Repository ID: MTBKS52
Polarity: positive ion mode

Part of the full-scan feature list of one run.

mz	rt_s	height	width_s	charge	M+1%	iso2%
573.509	949	1.4e1	6	-	-	-
610.624	950	3.8e1	11	-	-	-
413.274	950	3.2e1	8	-	-	-
546.506	950	2.9e1	11	-	-	-
539.534	950	2.7e1	4	-	-	-
128.957	950	1.8e1	8	-	-	-
611.636	950	1.6e1	2	-	-	-
521.491	950	1.2e1	5	-	-	-
646.635	950	3.7e1	5	-	-	-
534.500	950	3.1e1	5	-	-	-
394.218	950	1.8e1	4	-	-	-
523.493	950	1.8e1	6	-	-	-
678.676	950	1.7e1	5	-	-	-
149.026	950	1.1e1	7	-	-	-
529.370	951	4.7e1	7	-	-	-
352.200	951	4.3e1	5	-	-	-
560.521	951	3.7e1	37	-	-	-
524.406	951	2.1e1	6	-	-	-
515.131	951	1.7e1	5	-	-	-
559.379	951	1.5e1	4	-	-	-
109.021	951	1.4e1	17	-	-	-
457.305	951	1.4e1	8	-	-	-
186.976	951	4.6e1	5	-	-	-
568.584	951	3.9e1	25	-	-	-
526.529	951	3.7e1	7	-	-	-
146.979	951	3.0e1	3	-	-	-
560.515	951	2.9e1	7	-	-	-
103.958	951	2.2e1	17	-	-	-
617.581	951	2.1e1	10	-	-	-
495.475	951	1.3e1	5	-	-	-
582.593	952	4.2e1	15	-	-	-
632.612	952	3.9e1	5	-	-	-
607.602	952	2.8e1	6	-	-	-
112.967	952	1.3e1	5	-	-	-
677.701	952	1.0e1	2	-	-	-
718.732	952	9.1e0	5	-	-	-
634.629	952	4.5e1	10	1	49	-
542.567	952	2.2e1	4	-	-	-
506.462	952	2.1e1	5	-	-	-
702.682	952	1.9e1	3	-	-	-
